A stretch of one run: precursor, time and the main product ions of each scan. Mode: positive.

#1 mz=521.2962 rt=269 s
86.101 3
110.074 2
120.085 4
136.078 2
255.176 2
301.154 2
343.168 2
449.274 47
450.277 10
451.279 2
463.288 3
519.289 5
519.340 5
521.295 100

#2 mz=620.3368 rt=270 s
148.008 14
206.121 19
277.195 15
373.180 30
454.270 14
464.220 12
466.236 100
467.243 50
468.251 32
472.281 12
484.252 13
502.261 16
520.273 17
591.320 44

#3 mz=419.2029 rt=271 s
191.065 23
231.093 14
249.104 53
273.170 37
284.072 18
289.134 28
295.144 14
307.146 56
345.192 93
346.192 19
347.177 78
348.183 13
417.214 67
419.200 100

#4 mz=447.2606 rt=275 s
110.076 7
124.080 23
134.031 5
140.112 21
253.194 10
375.237 100
376.241 22
447.259 91

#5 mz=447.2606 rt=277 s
124.080 20
140.112 11
156.081 4
253.195 7
271.207 4
375.237 100
376.243 21
447.258 91

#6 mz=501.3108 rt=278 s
86.103 12
98.101 26
110.075 11
116.075 16
134.100 19
217.173 38
229.157 15
245.168 100
246.170 16
273.163 55
317.071 15
462.269 14
498.317 22
499.322 14

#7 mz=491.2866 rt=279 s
149.100 3
351.185 6
369.198 3
419.263 73
420.265 16
489.321 5
491.284 100

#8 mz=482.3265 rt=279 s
110.076 49
126.097 6
131.074 15
147.119 9
156.081 94
157.083 6
299.143 10
331.166 29
358.155 31
359.162 100
360.165 24
436.320 7
480.303 15
482.323 44

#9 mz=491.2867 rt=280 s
351.189 4
367.132 7
419.263 82
420.266 19
421.269 4
489.320 4
491.283 100

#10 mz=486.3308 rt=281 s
110.076 7
131.075 24
152.076 8
156.082 11
271.147 12
299.140 8
331.166 35
332.171 9
351.184 8
359.161 100
360.167 26
369.247 7
419.262 40
484.285 6

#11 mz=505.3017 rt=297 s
355.264 19
356.270 4
373.275 6
433.278 65
434.282 16
435.283 3
503.298 3
505.299 100

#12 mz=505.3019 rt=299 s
147.123 3
149.099 3
159.120 3
355.264 21
356.269 3
373.277 5
411.247 3
433.277 39
434.279 8
447.289 7
448.302 4
503.302 7
503.332 6
505.300 100

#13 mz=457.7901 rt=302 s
95.090 5
131.075 20
135.120 5
145.106 6
147.121 5
149.099 19
159.120 9
355.264 12
389.254 100
390.259 9
427.192 5
431.268 7
445.208 5
447.243 9

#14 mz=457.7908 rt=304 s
121.105 10
131.074 10
145.107 8
147.119 13
149.101 28
159.123 9
173.134 10
337.255 8
355.264 15
389.253 100
390.256 15
431.268 10
445.201 7
447.242 8

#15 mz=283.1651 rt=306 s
81.075 12
105.074 15
119.090 16
143.089 13
145.104 17
159.121 31
187.108 17
196.111 16
200.118 30
206.117 59
215.123 68
224.128 100
233.132 24
271.123 13

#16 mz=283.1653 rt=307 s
95.090 15
105.075 22
119.090 15
133.106 17
145.106 26
159.121 21
187.109 16
197.111 15
200.117 29
206.118 35
215.123 69
224.127 100
233.135 25
271.126 19

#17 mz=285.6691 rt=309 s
105.074 14
107.091 15
145.105 16
159.120 16
161.136 12
187.109 18
196.115 15
197.112 19
200.118 19
203.105 13
206.118 53
215.123 75
224.128 100
233.132 29

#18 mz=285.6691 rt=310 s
95.091 16
105.074 11
159.121 16
161.137 12
191.112 13
196.100 12
197.112 21
200.118 19
206.117 52
215.123 81
223.119 15
224.128 100
232.126 11
233.133 28

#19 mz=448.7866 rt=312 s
124.080 26
135.121 9
140.112 19
145.104 9
147.120 10
159.122 15
253.194 15
355.265 32
411.217 10
429.234 37
430.235 10
445.230 9
446.272 18
447.243 100

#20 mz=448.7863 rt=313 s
124.080 100
125.083 9
138.094 12
140.111 74
141.115 9
147.120 10
159.123 13
216.108 10
253.194 40
355.265 26
356.268 9
429.234 27
446.268 39
447.243 76

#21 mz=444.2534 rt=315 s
122.064 18
122.102 4
124.080 33
138.095 100
139.099 11
140.111 30
159.120 4
207.152 17
235.149 7
251.179 55
252.182 8
253.195 12
279.172 6
444.249 19

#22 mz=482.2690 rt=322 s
86.101 8
158.102 11
169.139 8
176.111 31
188.146 10
241.158 15
245.166 6
289.195 26
290.196 8
317.182 26
335.192 100
336.194 20
353.202 59
354.204 14

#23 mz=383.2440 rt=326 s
72.087 5
135.084 5
151.080 10
163.079 10
247.208 5
275.204 9
292.230 5
346.275 14
347.280 4
350.307 21
351.312 5
363.304 13
367.333 10
383.242 100

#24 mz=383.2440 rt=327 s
72.087 8
135.085 5
151.081 18
163.079 11
175.115 5
275.204 8
292.229 9
346.278 24
347.282 6
350.307 18
363.303 21
367.334 10
381.315 6
383.242 100

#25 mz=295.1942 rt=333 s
81.075 6
93.073 9
95.091 8
123.048 100
124.051 9
133.107 7
137.064 9
149.064 9
154.077 10
174.094 24
191.063 6
203.114 12
232.139 7
249.192 9

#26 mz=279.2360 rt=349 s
93.075 36
95.091 49
105.075 30
107.090 42
109.105 28
119.090 27
135.122 43
147.121 33
161.137 32
170.081 35
177.089 41
197.107 31
225.137 100
271.125 34

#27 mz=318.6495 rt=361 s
119.090 16
145.104 17
159.122 14
202.023 22
210.047 18
220.029 22
238.042 37
246.011 22
254.039 13
256.053 37
264.021 57
282.032 100
283.034 14
300.041 18

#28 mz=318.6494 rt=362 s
133.106 14
159.120 14
199.151 11
202.022 26
210.047 14
220.033 27
228.055 11
238.040 23
246.010 18
254.037 13
256.052 34
264.022 42
282.031 100
300.044 19

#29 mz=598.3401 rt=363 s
146.064 8
162.059 100
163.063 9
190.054 48
191.057 6
208.064 83
209.068 12
355.266 64
356.269 18

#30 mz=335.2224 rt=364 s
123.086 9
133.106 5
135.122 8
151.079 100
152.081 15
157.106 4
191.110 13
241.076 4
251.133 5
335.224 26

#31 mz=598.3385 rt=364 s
146.064 11
162.059 100
163.061 14
190.054 54
191.056 5
192.069 7
208.064 98
209.068 6
337.253 8
355.266 63
356.269 25
462.268 11
595.366 5

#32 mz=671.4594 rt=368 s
103.081 17
117.096 13
131.074 100
132.077 8
189.116 7
357.282 5

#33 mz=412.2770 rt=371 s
95.091 9
107.090 10
121.105 8
135.121 14
147.121 14
149.137 11
161.136 16
175.151 8
195.141 9
215.182 13
221.158 10
247.172 16
357.281 100
358.285 24

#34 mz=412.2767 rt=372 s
107.089 9
121.105 13
135.121 12
147.120 13
149.137 13
161.136 15
175.151 11
215.183 12
221.156 9
247.174 11
261.187 11
275.203 11
357.282 100
358.283 20

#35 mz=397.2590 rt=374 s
85.035 12
107.091 3
121.107 6
133.106 4
135.120 6
147.120 3
159.119 3
161.137 3
175.152 6
195.141 4
215.183 3
357.280 18
358.286 3
397.259 100

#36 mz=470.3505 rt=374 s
85.034 40
107.090 7
121.106 15
133.106 7
135.120 12
144.107 14
149.137 8
165.132 6
259.209 6
277.219 28
278.223 10
361.240 8
379.251 12
470.349 100

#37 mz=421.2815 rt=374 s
81.075 6
119.089 8
133.104 7
135.122 7
147.120 10
149.101 100
149.138 10
150.101 9
151.079 8
161.139 7
189.129 9
201.133 6
203.145 16
357.279 19

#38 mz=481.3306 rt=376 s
149.101 2
184.077 6
191.108 3
306.282 39
307.286 13
313.216 3
341.210 3
397.274 8
398.278 3
437.263 6
449.254 2
450.261 4
479.276 2
481.330 100

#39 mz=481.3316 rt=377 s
184.078 11
189.130 1
191.107 2
306.281 22
307.285 10
313.213 2
397.273 8
398.276 3
432.249 2
437.270 4
450.264 2
463.327 2
479.279 2
481.330 100

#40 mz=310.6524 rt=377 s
119.091 13
123.048 46
145.105 17
186.026 14
202.021 24
204.037 18
220.031 28
222.047 20
230.016 31
238.042 34
240.057 20
248.027 68
266.036 100
267.041 16

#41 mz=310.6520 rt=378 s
105.075 14
123.049 53
145.105 12
186.026 14
202.021 18
204.037 14
220.031 29
222.046 24
230.016 32
238.043 38
240.058 23
248.026 53
266.037 100
284.047 11

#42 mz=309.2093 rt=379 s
123.048 83
145.105 16
159.121 12
186.028 19
202.021 31
204.035 19
220.031 35
222.046 26
230.016 27
238.042 44
240.057 27
248.027 55
266.036 100
284.046 15

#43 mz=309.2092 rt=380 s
123.048 34
145.105 16
147.122 14
186.027 16
202.022 25
204.038 15
220.032 27
222.049 21
230.016 33
238.042 37
240.056 26
248.025 54
266.037 100
267.041 15

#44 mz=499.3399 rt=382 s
333.243 4
461.297 11
461.791 7
462.295 3
479.315 4
496.306 3
497.317 61
497.805 20
499.339 100

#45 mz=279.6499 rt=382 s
86.102 16
95.091 15
104.111 29
112.995 18
125.003 66
136.935 24
154.946 18
180.960 18
181.029 15
184.076 100
190.966 12
198.972 13
225.135 17
240.102 20

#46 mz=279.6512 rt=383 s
86.102 28
95.090 19
104.111 32
112.995 16
118.924 14
125.005 67
131.005 14
136.935 39
156.893 14
180.962 24
181.030 20
184.077 100
216.983 24
240.102 23

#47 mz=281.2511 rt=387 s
104.112 52
112.995 20
125.004 29
131.005 15
136.934 32
154.945 20
162.950 20
172.956 13
180.962 22
184.077 100
190.966 13
198.972 23
210.969 15
216.982 21

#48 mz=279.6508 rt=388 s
86.102 16
104.112 41
112.996 28
125.004 26
131.006 18
136.935 30
154.945 20
162.951 23
180.960 26
184.077 100
198.972 26
210.970 12
216.982 18
228.981 12

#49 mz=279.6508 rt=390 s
81.076 11
86.102 18
104.112 57
112.995 25
125.004 25
131.007 22
136.935 40
154.945 25
162.950 16
172.956 17
180.961 25
184.077 100
198.971 27
216.983 22

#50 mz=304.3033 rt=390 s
91.059 100
92.063 8
107.089 5
212.241 95
213.245 12
304.302 70

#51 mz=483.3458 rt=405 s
184.078 1
308.296 5
309.300 2
313.215 1
313.277 3
329.202 1
333.245 2
339.293 4
340.298 2
463.283 1
480.315 1
481.289 5
481.329 11
483.346 100

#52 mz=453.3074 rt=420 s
107.089 6
109.104 8
115.042 9
119.089 8
123.047 7
135.122 12
137.065 13
161.136 7
165.094 10
205.125 7
317.246 11
357.278 8
450.359 6
453.311 100

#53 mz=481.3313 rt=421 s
104.112 8
125.002 3
165.094 7
181.027 4
184.076 11
187.039 4
205.126 3
224.094 6
293.277 2
313.284 4
317.249 6
343.228 2
479.327 5
481.331 100

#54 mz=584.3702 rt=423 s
103.081 5
117.093 4
131.075 16
133.090 2
189.120 2
201.099 3
230.122 3
288.164 2
548.299 2
548.357 25
548.855 18
549.358 7
549.872 2
584.367 100

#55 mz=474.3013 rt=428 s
123.117 3
131.075 5
133.105 5
135.119 4
165.094 11
191.113 4
201.099 5
203.111 3
230.123 4
430.298 3
438.289 37
438.794 17
439.291 7
474.301 100

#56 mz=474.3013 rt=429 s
81.075 3
109.104 3
131.073 8
149.100 3
165.095 17
180.078 3
201.104 5
230.120 7
259.143 4
281.147 4
438.289 35
438.795 19
439.292 11
474.300 100

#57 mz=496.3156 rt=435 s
95.088 2
98.990 11
115.079 2
155.016 34
156.020 2
165.091 1
184.077 2
229.051 2
389.221 2
460.804 2
467.313 4
467.816 3
493.313 2
496.314 100

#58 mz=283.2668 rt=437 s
69.076 49
79.060 37
81.075 53
83.091 79
93.075 82
95.090 76
97.070 50
97.106 64
107.090 66
109.106 47
121.106 94
135.121 100
149.137 66
163.152 38

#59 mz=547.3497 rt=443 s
103.044 2
104.112 2
117.095 4
175.137 2
184.075 4
313.204 2
375.202 3
433.243 2
487.281 4
505.331 2
511.334 2
518.345 2
545.349 2
547.348 100

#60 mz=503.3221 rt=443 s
117.096 3
131.074 11
201.099 3
230.121 6
313.201 3
389.257 2
467.310 37
467.812 33
468.316 15
500.379 7
501.314 3
501.351 4
501.388 4
503.323 100

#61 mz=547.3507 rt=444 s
87.050 2
103.044 2
104.111 5
117.096 3
131.074 2
175.137 2
184.076 12
317.164 2
375.199 3
487.276 6
511.333 2
518.341 3
545.365 3
547.349 100

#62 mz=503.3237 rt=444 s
103.080 3
131.073 7
201.100 3
230.121 3
345.186 3
447.298 4
467.311 33
467.761 3
467.814 22
468.312 10
500.335 3
500.379 12
501.353 17
503.321 100

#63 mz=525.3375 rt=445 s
104.112 23
125.004 4
184.077 100
185.081 5
341.310 7
506.361 4
525.335 79

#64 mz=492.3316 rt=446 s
95.093 38
121.106 30
131.073 82
155.012 100
165.093 75
184.072 48
229.049 30

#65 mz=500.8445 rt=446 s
87.048 14
103.079 13
123.118 17
131.073 39
251.195 13
413.306 21
467.313 100
467.813 38
498.321 15
498.366 18
499.331 44

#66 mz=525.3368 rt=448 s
104.112 18
125.004 4
184.076 87
185.080 6
341.309 8
389.217 4
496.332 5
525.334 100

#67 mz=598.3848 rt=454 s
103.044 2
117.095 3
131.077 1
175.137 2
313.201 1
389.256 1
419.221 2
457.330 2
477.263 1
535.315 1
562.375 2
569.379 3
593.352 2
598.382 100

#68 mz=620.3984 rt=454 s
103.043 3
117.096 6
165.095 3
175.137 4
313.203 3
333.237 2
405.213 3
463.245 2
521.292 3
540.003 3
579.335 2
591.396 2
591.894 2
620.394 100

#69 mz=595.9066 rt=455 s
103.044 58
117.097 100
131.074 29
175.137 69
233.180 25
361.185 39
419.227 39
477.268 40
535.305 40
562.375 31
569.385 59
569.881 33
592.891 27
593.354 31

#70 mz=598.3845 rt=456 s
103.045 1
117.095 3
175.135 3
233.181 1
361.188 2
371.240 2
419.229 2
462.271 1
477.270 3
535.307 2
569.376 2
593.352 2
595.458 2
598.382 100

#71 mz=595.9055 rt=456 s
103.044 36
117.095 100
131.075 30
157.107 33
175.140 46
361.184 35
419.226 44
457.335 22
477.267 28
535.312 35
562.366 32
569.379 39
592.395 37
592.897 30

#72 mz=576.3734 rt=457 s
103.042 2
117.095 4
131.075 2
157.126 2
175.137 3
233.177 2
317.160 2
375.205 2
433.247 3
491.281 3
547.365 3
547.864 3
549.325 2
576.368 100

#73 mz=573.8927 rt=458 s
81.037 35
103.042 44
108.090 30
115.078 39
117.095 100
157.107 29
175.139 68
233.177 34
375.201 66
433.242 52
491.281 41
547.364 52
547.866 39
549.329 29

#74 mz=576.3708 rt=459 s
87.049 2
103.044 2
117.095 3
157.128 2
175.137 2
269.250 2
313.198 1
375.202 2
433.237 5
434.244 2
491.283 3
547.360 3
547.862 2
576.368 100

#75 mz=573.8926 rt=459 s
103.043 45
117.094 62
133.092 47
175.138 43
177.114 41
269.252 50
313.203 29
313.274 41
433.241 100
547.369 67
547.858 29
549.332 37
570.379 48
570.871 29

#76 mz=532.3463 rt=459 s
99.084 5
117.097 6
131.075 10
175.136 6
496.331 50
496.833 26
497.340 7
532.340 100

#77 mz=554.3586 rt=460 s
117.059 1
117.095 3
131.074 1
145.090 2
175.137 3
313.278 5
331.175 1
389.213 1
447.266 1
505.304 1
525.354 3
525.850 3
526.351 1
554.356 100

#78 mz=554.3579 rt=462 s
117.061 3
117.096 3
145.092 4
157.128 1
175.136 2
313.200 1
313.277 5
389.218 3
447.259 2
505.292 2
506.303 1
525.351 5
525.857 4
554.357 100

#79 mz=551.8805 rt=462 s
99.085 37
115.081 29
117.097 58
145.091 55
175.137 48
313.280 45
331.176 47
389.218 59
390.213 27
429.281 27
447.258 63
525.356 100
525.857 55
526.350 30

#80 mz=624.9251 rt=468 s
103.042 11
117.096 28
147.070 12
175.136 18
233.180 13
313.199 11
477.270 12
535.310 13
540.001 12
593.353 13
598.399 13
621.416 19
622.029 100
623.031 16

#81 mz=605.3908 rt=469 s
87.048 1
103.044 2
108.092 1
117.095 6
165.095 10
175.137 4
233.180 2
375.203 2
433.241 3
491.284 3
549.325 3
576.384 2
577.388 1
605.390 100

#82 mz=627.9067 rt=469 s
103.044 2
117.096 6
175.138 4
233.180 3
295.267 2
313.202 2
361.183 3
419.228 3
477.268 4
535.308 3
536.321 2
593.349 3
598.400 4
627.904 100

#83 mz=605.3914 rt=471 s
103.043 2
117.095 6
157.109 2
165.095 4
175.139 3
265.049 3
317.165 2
433.241 2
491.287 3
549.326 3
576.389 2
576.884 3
603.327 3
605.390 100

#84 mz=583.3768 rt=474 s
117.095 3
145.089 5
157.105 2
175.138 2
339.293 6
389.214 2
389.251 2
447.256 2
505.299 2
554.377 4
554.871 2
555.371 2
563.342 2
583.376 100

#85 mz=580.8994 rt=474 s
117.057 26
117.097 83
145.091 77
175.136 65
233.177 33
331.179 28
339.296 81
389.212 48
389.253 38
447.261 41
505.303 51
554.378 100
554.874 53
563.348 28

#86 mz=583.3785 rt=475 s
117.060 2
117.095 3
145.092 4
175.137 2
339.294 4
389.215 3
389.255 2
447.261 3
447.291 2
505.303 2
554.371 6
554.877 4
563.341 2
583.377 100

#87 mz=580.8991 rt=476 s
81.037 28
117.059 36
117.097 93
145.090 69
157.104 27
175.136 68
339.292 100
389.209 43
389.251 79
447.259 51
554.374 92
554.882 26
577.888 31
578.384 29

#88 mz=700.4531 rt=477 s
99.089 2
103.043 3
117.096 7
131.073 2
133.091 2
157.125 2
175.137 5
233.178 4
291.216 2
447.297 2
507.281 2
565.322 3
681.402 3
700.451 100

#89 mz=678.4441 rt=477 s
87.049 2
103.043 2
117.096 7
131.077 2
157.108 2
175.134 5
233.178 2
234.182 2
389.256 2
521.298 2
579.328 2
637.383 3
676.419 2
678.438 100

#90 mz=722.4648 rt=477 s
117.095 12
131.075 3
157.105 2
157.126 3
175.136 5
186.128 2
233.177 5
377.181 3
389.254 4
447.289 2
551.305 2
609.353 3
667.386 2
722.463 100

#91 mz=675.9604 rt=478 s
89.067 22
99.084 26
117.096 100
133.090 31
157.108 23
175.138 74
233.177 33
313.203 25
347.169 33
389.255 23
463.254 20
579.330 24
672.455 63
672.951 22

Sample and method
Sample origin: Mus musculus
Acquired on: impact
Preparation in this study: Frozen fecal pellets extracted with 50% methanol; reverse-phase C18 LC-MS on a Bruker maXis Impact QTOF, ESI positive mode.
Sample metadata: health: Chagas disease (infected); method: LC-MS C18 positive ESI, maXis Impact; treatment: Trypanosoma cruzi infection (CL+Luc); time: day 17 post-infection; extract: 50% methanol; latitude and longitude as deposited: 32.84 N, 117.26 W; material: feces; infection phase: post
